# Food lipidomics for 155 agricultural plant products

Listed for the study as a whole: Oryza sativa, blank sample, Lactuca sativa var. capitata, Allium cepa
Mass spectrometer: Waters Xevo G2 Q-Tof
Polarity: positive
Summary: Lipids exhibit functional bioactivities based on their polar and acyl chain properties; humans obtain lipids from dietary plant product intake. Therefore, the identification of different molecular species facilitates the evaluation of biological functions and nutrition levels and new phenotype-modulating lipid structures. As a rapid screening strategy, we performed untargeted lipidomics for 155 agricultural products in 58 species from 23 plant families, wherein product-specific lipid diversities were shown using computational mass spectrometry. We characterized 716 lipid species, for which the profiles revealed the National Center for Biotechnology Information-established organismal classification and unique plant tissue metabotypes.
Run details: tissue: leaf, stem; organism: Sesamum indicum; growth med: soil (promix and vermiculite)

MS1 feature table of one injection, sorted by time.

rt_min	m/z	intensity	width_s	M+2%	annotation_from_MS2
4.19	758.5676	1.4e6	9	12	PC 34:2, C42H80NO8P [M+H]+
4.19	960.6627	8.8e4	9	17
4.19	1474.0903	4.3e4	6	39
4.19	816.6230	5.5e3	11	-
4.19	1470.0771	4.6e3	9	-
4.19	680.5194	4.2e3	8	-
4.19	1540.1541	2.9e3	9	-
4.19	720.5370	1.7e3	15	-
4.22	716.5210	2.9e5	6	12	PE 34:2, C39H74NO8P [M+H]+
4.22	796.5918	7.9e4	8	16
4.22	617.5131	1.3e4	8	-
4.22	577.5172	8.9e3	10	-
4.22	1495.0772	3.0e3	15	-
4.22	1497.0968	2.2e3	15	-
4.26	1542.1472	1.3e4	8	-
4.26	1500.1031	8.4e3	8	45
4.26	1447.0809	3.2e3	8	-
4.26	1473.0894	2.4e3	19	-
4.29	784.5830	4.8e5	13	14
4.29	742.5365	6.6e4	11	11	PE 36:3, C41H76NO8P [M+H]+
4.29	579.5323	2.1e4	7	-
4.29	936.6615	1.1e4	7	-
4.29	706.5372	8.4e3	11	-
4.29	751.5458	7.9e3	11	-
4.29	746.5680	7.8e3	11	20
4.29	814.5597	6.9e3	7	-
4.29	1569.1735	5.3e3	11	-
4.29	1527.1237	3.1e3	11	-
4.29	923.5128	2.5e3	13	-
4.33	551.4235	4.7e3	15	-
4.33	613.4788	3.2e3	9	-
4.33	940.5157	2.1e3	7	-
4.33	827.5880	2.0e3	13	-
4.33	1046.6662	1.9e3	7	-
4.33	715.5312	1.9e3	7	-
4.37	734.5684	8.5e4	11	-
4.37	789.6275	1.7e4	7	-
4.37	430.3778	7.5e3	9	-
4.37	843.6494	1.6e3	13	-
4.40	810.6016	5.1e4	11	15	PC 38:4, C46H84NO8P [M+H]+
4.40	773.5927	2.5e4	9	-
4.40	974.6799	5.5e3	9	-
4.44	962.6753	8.9e3	8	-
4.47	760.5839	3.8e5	13	13	PC 34:1, C42H82NO8P [M+H]+
4.47	907.5218	3.2e5	6	40
4.47	718.5372	3.8e4	8	-	PE 34:1, C39H76NO8P [M+H]+
4.47	569.4336	5.2e3	13	-
4.51	798.6062	4.0e4	11	-
4.51	906.5130	1.0e4	9	-
4.51	619.5283	5.4e3	11	-
4.51	816.5787	3.7e3	11	-
4.51	951.5428	3.4e3	7	-
4.51	568.4281	2.0e3	13	-
4.51	887.5755	1.8e3	9	-
4.54	771.6153	2.1e4	9	-
4.54	752.6025	1.5e4	7	-
4.58	632.5245	4.2e4	9	9	DG 36:5, C39H66O5 [M+NH4]+
4.58	967.5448	2.4e4	9	41
4.58	963.5879	7.9e3	13	26
4.58	748.5885	2.4e3	11	-
4.62	786.5997	2.8e5	12	15	C44H85NO8P+
4.62	744.5528	3.2e4	9	14
4.62	989.6989	1.4e4	9	-
4.65	445.3661	1.1e4	12	-
4.65	844.6534	2.6e3	10	-
4.68	774.6014	1.1e4	11	16
4.68	960.6634	2.4e3	11	-
4.74	907.5231	5.4e4	10	44
4.74	453.4318	4.8e3	8	-
4.74	766.6208	3.1e3	5	-
4.77	335.2582	7.8e3	7	-
4.77	313.2742	7.3e3	14	-
4.77	613.4809	3.6e3	9	-
4.81	608.5237	1.7e5	10	10
4.81	816.6547	9.5e4	9	16
4.81	591.4978	2.7e4	9	9
4.81	770.5685	2.3e4	9	19	PE 38:3, C43H80NO8P [M+H]+
4.81	654.6036	1.2e4	9	-
4.81	649.5486	2.9e3	10	-
4.85	812.6150	1.0e5	13	-	PC 38:3, C46H86NO8P [M+H]+
4.85	634.5386	6.8e4	9	-
4.85	800.6168	1.4e4	12	-
4.85	617.5118	8.0e3	10	-
4.85	573.4878	7.4e3	11	-
4.85	1002.6827	5.0e3	9	-
4.85	838.6316	3.2e3	14	-
4.85	337.2699	2.3e3	9	-
4.85	990.7129	1.8e3	6	-
4.85	637.5527	1.7e3	6	-
4.88	445.3669	9.9e3	11	-
4.88	676.5844	1.9e3	8	-
4.92	430.3772	1.7e4	9	-
4.92	429.3715	1.4e4	22	-
4.92	599.5038	2.7e3	10	-
4.92	452.3599	1.8e3	12	-
4.95	788.6146	6.1e4	14	15	PC 36:1, C44H86NO8P [M+H]+
4.98	798.6434	3.5e4	7	-
4.98	780.6321	9.8e3	9	-
4.98	818.6727	2.1e3	5	-
5.04	830.6720	3.2e4	8	19
